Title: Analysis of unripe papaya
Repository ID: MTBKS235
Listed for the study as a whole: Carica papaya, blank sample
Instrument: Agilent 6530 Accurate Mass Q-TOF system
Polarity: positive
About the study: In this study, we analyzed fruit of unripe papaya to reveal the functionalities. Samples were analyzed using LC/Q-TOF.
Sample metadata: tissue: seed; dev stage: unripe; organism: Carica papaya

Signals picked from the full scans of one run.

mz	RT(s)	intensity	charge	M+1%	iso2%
289.087	121	1.5e4	-	-	-
533.152	121	1.3e4	2	43	-
382.080	121	1.2e4	-	-	-
69.034	121	7.4e3	-	-	-
307.100	121	6.5e3	-	-	-
271.079	121	4.3e3	-	-	-
180.085	121	3.1e4	-	-	-
85.029	121	2.0e4	1	5	-
541.138	121	1.0e4	2	47	-
204.085	121	9.9e3	-	-	-
161.092	121	5.9e3	-	-	-
205.114	121	5.3e3	-	-	-
522.198	121	5.2e3	-	-	-
138.054	121	8.6e5	1	8	1
360.148	121	1.5e5	1	14	-
325.110	121	5.2e4	1	15	4
145.048	121	3.2e4	-	-	-
525.162	121	2.7e4	2	57	-
704.208	121	1.1e4	-	-	-
712.194	121	8.0e3	2	62	-
261.039	121	5.3e3	-	-	-
343.121	122	2.0e4	1	17	5
160.095	122	1.1e4	-	-	-
97.028	122	6.7e3	-	-	-
354.106	122	2.5e4	1	30	-
163.059	122	2.5e4	-	-	-
281.070	122	9.6e3	-	-	-
370.081	122	6.3e3	-	-	-
275.100	122	1.5e4	-	-	-
362.094	122	1.2e4	-	-	-
458.183	122	1.1e4	1	21	-
273.581	122	7.8e3	-	-	-
362.144	122	7.3e3	-	-	-
116.070	123	2.4e5	1	6	1
200.044	123	5.0e3	-	-	-
273.082	123	2.2e4	-	-	-
192.055	123	8.6e3	-	-	-
177.061	123	5.9e3	-	-	-
70.065	123	3.0e4	-	-	-
354.607	123	1.0e4	-	-	-
147.021	123	2.7e4	-	-	-
274.083	124	6.2e3	-	-	-
162.076	124	4.8e3	-	-	-
348.068	124	6.2e3	-	-	-
463.065	124	4.7e3	1	23	-
175.106	125	5.2e5	1	8	1
134.080	125	4.2e4	-	-	-
112.075	125	1.5e4	-	-	-
129.100	125	6.1e3	-	-	-
183.049	125	9.8e3	2	29	-
338.161	126	5.5e3	-	-	-
162.109	126	4.1e3	-	-	-
337.158	126	3.4e4	-	-	-
278.121	127	1.3e4	-	-	-
319.147	127	4.5e3	1	26	-
131.117	127	6.7e3	-	-	-
293.166	127	4.4e3	-	-	-
249.050	128	4.4e3	-	-	-
256.080	129	9.1e3	1	16	-
296.132	129	2.1e4	1	16	-
150.076	129	1.0e4	-	-	-
193.069	130	7.7e3	-	-	-
238.037	130	4.7e3	-	-	-
249.045	130	5.4e3	-	-	-
242.085	130	1.0e4	-	-	-
189.038	130	5.1e3	-	-	-
207.051	131	4.2e3	-	-	-
148.072	131	4.8e3	-	-	-
174.076	131	2.3e4	-	-	-
305.134	132	4.3e3	-	-	-
263.017	132	8.8e3	-	-	-
263.080	133	6.9e3	-	-	-
224.077	133	5.8e3	-	-	-
110.009	133	5.0e3	-	-	-
141.958	134	7.6e3	1	9	-
136.061	136	7.6e4	1	8	-
249.069	136	2.5e4	-	-	-
127.033	136	5.0e3	-	-	-
152.055	137	1.8e4	-	-	-
502.112	137	1.3e4	-	-	-
146.042	137	5.8e3	-	-	-
217.123	137	4.4e3	-	-	-
207.146	138	4.4e3	-	-	-
216.121	138	2.2e4	-	-	-
280.137	138	2.1e5	1	12	3
262.126	138	5.8e4	-	-	-
219.117	138	6.3e3	-	-	-
342.137	138	6.0e3	-	-	-
210.059	138	4.9e3	-	-	-
118.086	139	2.6e5	1	7	1
174.111	139	1.3e4	-	-	-
146.092	139	9.6e3	-	-	-
218.136	139	8.7e3	-	-	-
212.126	139	5.1e3	-	-	-
381.174	139	4.7e3	-	-	-
72.081	139	9.6e4	1	5	-
130.085	139	2.0e4	1	9	-
242.136	139	9.5e3	-	-	-
141.017	139	8.3e3	-	-	-
240.072	139	5.1e3	-	-	-
238.090	139	4.5e3	-	-	-
263.088	139	6.1e4	1	13	-
177.038	139	2.3e4	1	8	5
229.973	139	1.1e4	-	-	-
301.041	139	4.2e3	-	-	-
306.996	139	8.1e3	-	-	-
307.081	139	7.8e3	2	29	-
291.018	142	4.3e4	-	-	-
321.960	142	1.6e4	-	-	-
277.970	142	6.0e3	-	-	-
292.020	143	9.2e3	-	-	-
293.013	144	1.2e4	-	-	-
256.127	144	2.5e4	-	-	-
308.088	144	1.5e4	-	-	-
154.003	144	9.1e3	-	-	-
131.000	144	6.9e3	-	-	-
388.988	145	4.1e3	-	-	-
229.973	145	1.2e4	-	-	-
425.038	146	9.6e3	-	-	-
172.975	147	4.7e3	-	-	-
322.967	147	1.1e4	-	-	-
222.059	147	7.4e3	-	-	-
441.017	147	4.4e3	-	-	-
274.090	147	2.5e4	-	-	-
123.010	148	8.2e3	-	-	-
425.043	148	8.5e3	-	-	-
189.121	148	4.5e3	-	-	-
293.018	149	9.9e3	-	-	-
146.015	149	6.1e3	-	-	-
152.019	150	4.8e3	-	-	-
312.109	151	8.8e3	1	18	-
263.089	151	1.2e4	1	14	-
312.113	151	1.0e4	1	15	-
307.000	151	5.8e3	-	-	-
198.024	151	4.6e3	-	-	-
172.977	152	4.5e3	-	-	-
127.071	153	6.8e3	-	-	-
312.108	154	9.1e3	-	-	-
309.125	154	4.6e3	-	-	-
312.109	157	7.6e3	-	-	-
158.964	157	4.8e3	-	-	-
200.127	159	2.3e4	1	14	-
308.090	160	1.8e4	-	-	-
158.967	160	5.0e3	-	-	-
256.129	161	2.0e4	1	15	-
222.060	161	4.9e3	1	12	-
274.091	162	1.7e4	1	14	-
123.055	162	7.5e3	-	-	-
158.966	163	5.2e3	-	-	-
133.054	164	4.9e3	-	-	-
312.109	165	1.3e4	-	-	-
200.127	166	2.8e4	1	12	-
127.026	167	4.5e3	-	-	-
133.059	169	4.2e3	-	-	-
150.058	169	2.1e4	-	-	-
133.032	169	4.6e3	-	-	-
312.109	171	8.6e3	-	-	-
158.964	174	4.6e3	-	-	-
229.153	174	1.3e4	1	13	-
210.060	174	8.0e3	-	-	-
129.018	174	6.1e3	-	-	-
226.142	176	1.5e5	1	14	2
198.024	176	4.7e3	-	-	-
344.132	176	1.5e4	1	22	-
473.089	176	4.1e3	-	-	-
130.049	176	3.9e5	1	5	1
259.092	176	3.2e4	1	13	-
84.044	176	1.9e4	-	-	-
113.034	176	8.3e3	-	-	-
269.107	176	7.8e3	-	-	-
213.122	176	6.9e3	-	-	-
135.043	176	5.6e3	-	-	-
219.133	176	5.1e3	-	-	-
245.076	176	4.9e3	-	-	-
289.055	176	4.7e3	-	-	-
202.143	177	1.7e5	-	-	-
182.080	177	1.0e5	1	11	-
165.054	177	2.1e4	-	-	-
136.074	177	2.0e4	-	-	-
241.153	177	1.6e4	-	-	-
152.062	177	8.8e3	-	-	-
269.155	177	5.7e3	-	-	-
184.131	177	5.4e3	-	-	-
123.044	177	5.1e3	-	-	-
327.069	177	4.2e3	-	-	-
294.154	178	1.9e5	-	-	-
276.144	178	4.9e4	1	14	-
176.091	178	4.9e4	1	9	-
203.146	178	1.7e4	1	13	-
296.158	178	4.9e3	-	-	-
229.974	178	4.1e3	-	-	-
390.211	178	4.6e3	-	-	-
307.186	179	5.1e3	1	20	-
132.102	180	2.6e5	1	7	-
86.097	180	6.0e4	1	6	-
288.202	182	4.4e3	-	-	-
151.035	184	4.3e3	-	-	-
229.156	187	1.1e4	-	-	-
228.158	188	3.3e4	-	-	-
342.140	195	6.6e3	-	-	-
